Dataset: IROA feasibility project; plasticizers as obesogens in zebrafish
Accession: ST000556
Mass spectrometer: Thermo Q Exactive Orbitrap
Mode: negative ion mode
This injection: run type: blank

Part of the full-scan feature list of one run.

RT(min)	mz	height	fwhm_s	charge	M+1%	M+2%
15.24	92.025	3.2e4	4	-	-	-
15.25	611.160	2.6e4	4	1	41	20
15.25	230.882	4.9e3	1	-	-	-
15.25	171.067	7.0e3	1	-	-	-
15.25	155.021	6.4e3	1	-	-	-
15.25	158.047	6.4e3	1	-	-	-
15.25	208.014	5.7e3	2	-	-	-
15.25	147.067	4.8e3	4	-	-	-
15.25	172.958	4.5e3	2	-	-	-
15.26	895.553	1.4e4	77	-	-	-
15.27	818.524	5.0e3	3	-	-	-
15.30	92.025	3.4e4	8	-	-	-
15.30	91.030	1.2e4	3	-	-	-
15.30	817.536	5.8e3	4	-	-	-
15.31	818.535	5.4e3	3	-	-	-
15.31	157.012	4.8e3	1	-	-	-
15.31	429.286	4.5e3	3	-	-	-
15.32	491.180	4.9e3	3	-	-	-
15.33	148.052	6.5e3	3	-	-	-
15.33	920.570	5.2e3	3	-	-	-
15.35	511.007	4.4e3	2	-	-	-
15.35	128.878	4.8e3	2	-	-	-
15.36	80.974	1.3e4	14	-	-	-
15.37	168.989	5.1e3	3	-	-	-
15.37	317.951	4.5e3	2	-	-	-
15.38	850.564	1.2e4	68	-	-	-
15.38	620.855	4.9e3	3	-	-	-
15.38	894.550	2.2e4	120	-	-	-
15.38	816.529	1.1e4	54	-	-	-
15.39	144.031	6.2e3	2	-	-	-
15.40	158.047	5.5e3	2	-	-	-
15.41	851.565	6.1e3	7	-	-	-
15.42	297.244	4.5e3	3	-	-	-
15.43	490.186	4.5e3	3	-	-	-
15.44	220.147	1.1e4	3	-	-	-
15.45	168.030	4.7e3	1	-	-	-
15.45	90.009	7.6e3	1	-	-	-
15.45	123.902	5.8e3	6	-	-	-
15.45	104.025	4.5e3	2	-	-	-
15.46	126.881	9.4e3	11	-	-	-
15.48	94.925	6.7e3	13	-	-	-
15.48	148.052	7.0e3	8	-	-	-
15.48	366.874	5.0e3	3	-	-	-
15.49	144.031	5.5e3	9	-	-	-
15.49	93.020	4.7e3	3	-	-	-
15.49	95.025	5.2e3	4	-	-	-
15.50	512.879	5.1e3	5	-	-	-
15.50	568.840	5.0e3	3	-	-	-
15.52	126.905	4.8e3	3	-	-	-
15.53	646.859	4.6e3	1	-	-	-
15.53	920.570	5.3e3	10	-	-	-
15.53	406.867	4.5e3	4	-	-	-
15.55	178.842	6.2e3	5	-	-	-
15.55	501.208	5.2e3	4	-	-	-
15.56	92.025	3.9e4	7	-	-	-
15.57	80.974	1.3e4	13	-	-	-
15.57	121.029	5.6e3	5	-	-	-
15.58	108.020	5.8e3	3	-	-	-
15.58	149.047	5.3e3	3	-	-	-
15.58	87.008	5.7e3	6	-	-	-
15.58	82.029	5.3e3	1	-	-	-
15.58	123.056	6.9e3	2	-	-	-
15.59	646.859	4.8e3	3	-	-	-
15.60	943.207	6.4e3	1	-	-	-
15.61	498.215	5.7e3	4	-	-	-
15.62	491.180	5.1e3	9	-	-	-
15.62	857.678	5.4e3	8	-	-	-
15.63	920.557	5.0e3	4	-	-	-
15.64	262.976	4.5e3	2	-	-	-
15.64	830.583	5.3e3	2	-	-	-
15.64	444.893	5.2e3	6	-	-	-
15.66	125.036	5.7e3	3	-	-	-
15.66	854.589	7.1e3	3	-	-	-
15.67	552.868	7.4e3	15	-	-	-
15.67	803.562	4.9e3	3	-	-	-
15.67	580.866	4.6e3	4	-	-	-
15.68	223.028	3.7e4	3	1	18	12
15.68	241.055	3.0e4	3	1	7	-
15.68	91.022	1.8e4	4	-	-	-
15.68	571.112	1.4e4	3	1	59	76
15.68	297.047	8.9e3	4	-	-	-
15.68	630.886	6.2e3	6	-	-	-
15.68	285.065	5.8e3	2	-	-	-
15.68	82.029	5.5e3	3	-	-	-
15.68	90.009	5.3e3	2	-	-	-
15.68	125.900	4.7e3	2	-	-	-
15.68	581.138	3.3e4	3	1	52	34
15.68	135.031	4.8e3	1	-	-	-
15.68	817.536	4.7e3	2	-	-	-
15.69	293.177	5.0e3	4	-	-	-
15.69	445.176	8.8e3	7	-	-	-
15.69	166.040	6.6e3	5	-	-	-
15.69	208.014	5.1e3	4	-	-	-
15.70	952.240	8.0e3	15	-	-	-
15.70	144.031	5.7e3	2	-	-	-
15.70	121.041	4.4e3	4	-	-	-
15.70	186.078	1.1e4	1	-	-	-
15.70	159.067	8.1e3	1	-	-	-
15.70	107.025	7.3e3	1	-	-	-
15.70	175.062	6.0e3	3	-	-	-
15.70	150.068	5.4e3	2	-	-	-
15.70	147.067	5.4e3	1	-	-	-
15.71	941.203	5.1e3	8	-	-	-
15.72	620.856	5.0e3	4	-	-	-
15.73	113.036	5.3e3	1	-	-	-
15.73	104.025	4.5e3	3	-	-	-
15.74	94.980	7.3e3	5	-	-	-
15.74	951.238	1.0e4	17	-	-	-
15.74	134.072	5.3e3	5	-	-	-
15.75	953.231	7.7e3	11	-	-	-
15.75	128.878	5.5e3	1	-	-	-
15.75	144.031	5.5e3	2	-	-	-
15.76	175.062	6.5e3	1	-	-	-
15.76	138.067	5.7e3	3	-	-	-
15.76	93.020	5.6e3	4	-	-	-
15.77	134.047	5.9e3	2	-	-	-
15.78	149.047	7.2e3	7	-	-	-
15.79	117.029	4.6e3	3	-	-	-
15.79	109.041	3.5e4	8	-	-	-
15.79	171.067	8.1e3	2	-	-	-
15.79	107.025	7.2e3	4	-	-	-
15.79	172.063	5.9e3	3	-	-	-
15.79	95.025	5.7e3	5	-	-	-
15.79	164.957	5.6e3	2	-	-	-
15.79	184.062	4.6e3	1	-	-	-
15.79	942.203	4.5e3	1	-	-	-
15.80	110.036	1.6e4	20	-	-	-
15.80	148.052	9.8e3	4	-	-	-
15.80	295.190	8.2e3	3	-	-	-
15.80	108.020	8.0e3	4	-	-	-
15.80	227.202	1.9e4	3	-	-	-
15.80	91.030	1.4e4	15	-	-	-
15.80	80.974	1.3e4	14	-	-	-
15.80	94.925	7.5e3	7	-	-	-
15.81	137.987	8.2e3	5	-	-	-
15.81	288.859	4.7e3	1	-	-	-
15.83	455.206	1.3e4	71	-	-	-
15.84	91.030	1.1e4	1	-	-	-
15.84	90.009	7.0e3	2	-	-	-
15.85	501.209	5.6e3	11	-	-	-
15.86	144.031	5.8e3	4	-	-	-
15.86	97.040	5.3e3	2	-	-	-
15.86	894.411	7.3e3	26	-	-	-
15.87	91.030	1.2e4	8	-	-	-
15.87	159.067	8.3e3	1	-	-	-
15.87	125.036	5.3e3	1	-	-	-
15.88	249.964	5.8e3	2	-	-	-
15.89	82.029	5.5e3	2	-	-	-
15.90	147.068	5.3e3	5	-	-	-
15.91	90.009	6.0e3	1	-	-	-
15.91	92.025	3.7e4	2	-	-	-
15.91	220.853	5.8e3	3	-	-	-
15.91	166.041	5.5e3	3	-	-	-
15.91	333.938	5.1e3	1	-	-	-
15.92	105.046	7.0e3	17	-	-	-
15.93	80.974	1.2e4	9	-	-	-
15.93	423.178	4.5e3	2	-	-	-
15.95	92.025	3.0e4	1	-	-	-
15.95	502.850	4.8e3	1	-	-	-
15.95	920.570	4.9e3	5	-	-	-
15.96	138.067	5.4e3	1	-	-	-
15.96	776.543	1.4e4	108	-	-	-
15.97	297.244	4.7e3	2	-	-	-
15.97	123.056	8.7e3	5	-	-	-
15.98	90.009	7.8e3	2	-	-	-
15.98	298.887	7.5e3	13	-	-	-
15.99	157.012	5.7e3	3	-	-	-
15.99	457.184	2.3e4	5	1	31	-
15.99	91.030	1.2e4	5	-	-	-
15.99	149.047	7.4e3	7	-	-	-
15.99	620.857	6.0e3	5	-	-	-
15.99	159.067	5.3e3	4	-	-	-
16.04	646.859	5.0e3	1	-	-	-
16.05	87.008	5.3e3	3	-	-	-
16.05	218.987	4.8e3	3	-	-	-
16.06	777.550	7.5e3	7	-	-	-
16.06	90.009	6.8e3	3	-	-	-
16.07	144.031	7.1e3	18	-	-	-
16.07	375.276	7.0e3	3	-	-	-
16.07	92.025	4.0e4	11	-	-	-
16.07	253.217	1.3e4	3	-	-	-
16.07	91.030	1.2e4	3	-	-	-
16.08	365.246	8.3e3	3	-	-	-
16.09	630.886	7.5e3	16	-	-	-
16.09	208.014	6.5e3	4	-	-	-
16.11	85.004	1.3e4	16	-	-	-
16.11	568.840	8.1e3	3	-	-	-
16.12	90.009	9.6e3	1	-	-	-
16.12	317.951	5.3e3	2	-	-	-
16.13	286.861	6.3e3	2	-	-	-
16.13	656.882	4.7e3	4	-	-	-
16.14	125.036	4.9e3	4	-	-	-
16.14	164.836	4.7e3	3	-	-	-
16.14	96.960	5.2e3	3	-	-	-
16.16	444.893	6.4e3	3	-	-	-
16.16	484.881	9.3e3	47	-	-	-
16.17	580.866	4.5e3	1	-	-	-
16.17	500.853	7.4e3	17	-	-	-
16.17	157.012	5.3e3	3	-	-	-
16.18	141.923	5.3e3	1	-	-	-
16.19	920.557	5.0e3	1	1	48	-
16.19	386.197	1.8e4	3	1	25	-
16.21	501.210	5.9e3	1	-	-	-
16.21	84.990	5.6e3	3	-	-	-
16.21	534.182	3.1e4	5	-	-	-
16.21	525.152	6.4e3	5	-	-	-
16.21	536.183	5.9e3	4	-	-	-
16.22	523.155	1.3e4	5	-	-	-
16.22	550.171	6.4e3	5	-	-	-
16.22	494.912	1.3e4	59	-	-	-
16.22	552.868	8.1e3	31	-	-	-
16.22	126.905	4.5e3	2	-	-	-
16.23	535.178	1.9e4	9	-	-	-
16.23	279.233	9.9e3	3	1	15	-
16.23	82.041	4.6e3	3	-	-	-
16.23	97.040	4.6e3	9	-	-	-
16.24	91.030	1.5e4	10	-	-	-
16.24	147.067	8.4e3	1	-	-	-
16.24	90.009	8.1e3	3	-	-	-
16.24	175.062	7.2e3	3	-	-	-
16.24	80.025	6.1e3	2	-	-	-
16.25	172.063	4.8e3	1	-	-	-
16.25	121.030	6.3e3	2	-	-	-
16.25	816.540	5.5e3	3	-	-	-
16.27	333.938	5.5e3	3	-	-	-
16.27	111.020	4.7e3	5	-	-	-
16.29	308.917	1.2e4	46	-	-	-
16.30	93.020	6.5e3	3	-	-	-
16.30	117.029	4.9e3	2	-	-	-
16.30	920.570	4.6e3	4	-	-	-
16.31	95.025	5.6e3	3	-	-	-
16.32	124.052	1.7e4	5	-	-	-
16.32	407.204	8.8e3	4	1	23	-
16.32	147.067	7.1e3	3	-	-	-
16.32	125.036	6.4e3	3	-	-	-
16.32	150.067	5.9e3	3	-	-	-
16.33	122.036	2.1e4	3	-	-	-
16.33	136.051	1.9e4	3	-	-	-
16.33	90.009	1.3e4	2	-	-	-
16.33	148.052	1.1e4	3	-	-	-
16.33	123.057	1.0e4	3	-	-	-
16.33	108.020	1.0e4	4	-	-	-
16.33	171.067	8.9e3	4	-	-	-
16.33	149.047	8.2e3	3	-	-	-
16.33	186.078	7.7e3	1	-	-	-
16.33	159.067	7.4e3	3	-	-	-
16.33	138.067	5.8e3	3	-	-	-
16.33	140.047	5.6e3	2	-	-	-
16.33	175.062	5.5e3	3	-	-	-
16.33	104.025	5.1e3	4	-	-	-
16.33	198.078	5.1e3	2	-	-	-
16.33	191.058	4.6e3	3	-	-	-
16.33	121.041	5.5e3	5	-	-	-
16.33	134.072	5.0e3	6	-	-	-
16.34	928.381	5.7e3	2	-	-	-
16.35	283.264	2.5e4	8	1	20	-
16.35	351.252	6.3e3	5	-	-	-
16.36	172.063	4.8e3	2	-	-	-
16.36	854.578	7.2e3	11	-	-	-
16.37	164.957	5.0e3	5	-	-	-
16.38	134.047	6.7e3	8	-	-	-
16.38	113.036	5.3e3	2	-	-	-
16.39	416.895	9.4e3	19	-	-	-
16.39	93.020	6.7e3	5	-	-	-
16.39	168.031	4.9e3	2	-	-	-
16.39	113.018	4.7e3	22	-	-	-
16.40	542.840	4.7e3	4	-	-	-
16.41	90.009	9.5e3	1	-	-	-
16.41	104.025	5.5e3	2	-	-	-
16.41	144.057	5.0e3	3	-	-	-
16.41	177.078	4.5e3	1	-	-	-
16.42	147.067	5.7e3	2	-	-	-
16.42	175.062	5.6e3	3	-	-	-
16.42	172.063	5.2e3	5	-	-	-
16.44	426.923	1.2e4	55	-	-	-
16.44	208.014	6.0e3	4	-	-	-
16.44	385.938	4.5e3	2	-	-	-
16.44	288.859	4.5e3	4	-	-	-
16.47	249.964	5.9e3	3	-	-	-
16.47	434.862	5.2e3	2	-	-	-
16.47	942.368	4.7e3	2	-	-	-
16.49	93.020	7.5e3	2	-	-	-
16.49	145.052	2.8e4	4	-	-	-
16.49	132.057	2.3e4	4	-	-	-
16.49	163.063	2.0e4	3	-	-	-
16.49	121.052	2.0e4	5	-	-	-
16.49	148.052	1.4e4	4	-	-	-
16.49	91.030	1.3e4	17	-	-	-
16.49	123.056	1.1e4	2	-	-	-
16.49	108.020	8.7e3	3	-	-	-
16.49	107.025	8.4e3	3	-	-	-
16.49	175.062	7.9e3	2	-	-	-
16.49	186.079	7.4e3	2	-	-	-
16.49	135.031	7.3e3	1	-	-	-
16.49	149.047	7.2e3	4	-	-	-
16.49	125.036	6.4e3	1	-	-	-
16.49	147.067	6.2e3	2	-	-	-
16.49	198.078	5.2e3	2	-	-	-
16.49	121.041	4.9e3	3	-	-	-
16.49	140.047	4.7e3	2	-	-	-
16.49	146.036	4.5e3	1	-	-	-
16.50	95.025	5.8e3	2	-	-	-
16.50	82.029	5.4e3	1	-	-	-
16.50	96.960	5.3e3	2	-	-	-
16.50	104.025	5.2e3	1	-	-	-
16.50	317.950	5.2e3	6	-	-	-
16.51	452.922	3.2e4	226	-	-	-
16.51	520.909	2.0e4	112	1	8	-
16.53	366.874	5.6e3	3	-	-	-
16.54	562.897	1.1e4	57	-	-	-
16.54	570.840	4.6e3	2	-	-	-
16.55	333.938	4.9e3	5	-	-	-
16.56	138.860	1.5e4	1	-	-	-
16.56	162.839	3.4e4	7	-	-	-
16.56	180.900	3.1e4	7	-	-	-
16.56	126.881	2.3e4	8	-	-	-
16.56	172.868	1.9e4	8	-	-	-
16.56	258.916	1.9e4	7	-	-	-
16.56	102.949	1.8e4	7	-	-	-
16.56	136.910	1.8e4	7	-	-	-
16.56	394.889	1.6e4	7	-	-	-
16.56	326.903	1.3e4	6	-	-	-
16.56	182.896	1.1e4	6	-	-	-
16.56	123.902	1.0e4	3	-	-	-
16.56	230.882	6.9e3	5	-	-	-
16.56	138.907	6.5e3	2	-	-	-
16.56	125.900	6.4e3	1	-	-	-
16.56	248.887	5.0e3	1	-	-	-
16.57	170.871	3.3e4	7	-	-	-
16.57	128.878	1.4e4	7	-	-	-
16.57	240.911	9.4e3	6	-	-	-
16.57	384.862	7.0e3	7	-	-	-
16.58	220.853	1.1e4	11	-	-	-
16.58	164.836	1.0e4	8	-	-	-
16.58	117.029	6.0e3	1	-	-	-
16.58	316.875	6.6e3	3	-	-	-
16.59	188.933	7.7e3	5	-	-	-
16.59	792.529	6.3e3	2	-	-	-
16.59	222.850	6.1e3	8	-	-	-
16.59	512.879	4.5e3	2	-	-	-
16.59	895.414	4.5e3	3	-	-	-
16.59	279.233	4.5e3	1	-	-	-
16.60	436.879	5.4e3	2	-	-	-
16.60	792.539	5.3e3	3	-	-	-
16.60	160.842	3.4e4	10	-	-	-
16.60	144.943	5.9e3	5	-	-	-
16.60	126.905	5.8e3	7	-	-	-
16.60	490.186	5.7e3	1	-	-	-
16.61	893.409	1.5e4	51	-	-	-
16.61	489.183	1.1e4	41	-	-	-
16.62	462.879	4.5e3	2	-	-	-
16.62	91.030	1.5e4	3	-	-	-
16.63	499.211	2.3e4	131	-	-	-
16.63	368.892	4.5e3	2	-	-	-
16.63	184.984	4.9e3	4	-	-	-
16.65	121.052	1.9e4	1	-	-	-
16.65	163.063	1.3e4	2	-	-	-
16.65	124.052	8.7e3	2	-	-	-
16.65	148.052	7.6e3	4	-	-	-
16.65	231.932	6.9e3	3	-	-	-
16.65	194.988	5.1e3	3	-	-	-
16.66	620.857	5.1e3	3	-	-	-
16.66	743.543	4.9e3	5	-	-	-
16.67	89.024	8.7e3	54	-	-	-
16.69	166.040	1.2e4	6	-	-	-
16.69	241.056	1.2e4	4	-	-	-
16.69	91.022	2.7e4	3	-	-	-
16.69	645.130	2.3e4	3	1	55	69
16.69	240.059	2.1e4	25	-	-	-
16.69	297.048	1.4e4	3	-	-	-
16.69	211.046	6.8e3	3	-	-	-
16.69	649.127	5.6e3	2	-	-	-
16.69	359.083	5.3e3	3	-	-	-
16.69	818.546	4.7e3	2	-	-	-
16.69	659.156	4.5e3	2	-	-	-
16.70	387.099	5.2e3	1	-	-	-
16.70	854.578	5.2e3	7	-	-	-
16.71	510.880	1.6e4	90	-	-	-
16.71	742.541	7.4e3	4	-	-	-
16.71	646.859	6.4e3	4	-	-	-
16.71	442.893	1.7e4	113	-	-	-
16.71	716.524	5.7e3	5	-	-	-
16.72	92.928	1.1e4	91	-	-	-
16.72	376.903	8.7e3	22	-	-	-
16.73	238.891	5.2e3	4	-	-	-
16.73	89.024	1.0e4	6	-	-	-
16.73	502.850	5.4e3	1	-	-	-
16.74	374.906	2.1e4	136	-	-	-
16.74	500.853	7.5e3	8	-	-	-
16.74	366.874	5.8e3	2	-	-	-
16.74	385.938	4.5e3	3	-	-	-
16.75	407.204	7.1e3	5	-	-	-
16.76	829.574	3.3e4	6	-	-	-
16.76	228.902	7.5e3	13	-	-	-
16.77	429.303	1.2e4	9	-	-	-
16.77	364.878	8.5e3	7	-	-	-
16.78	83.036	1.1e4	14	-	-	-
16.78	432.864	7.5e3	8	-	-	-
16.78	578.868	1.0e4	37	-	-	-
16.78	208.014	7.2e3	13	-	-	-
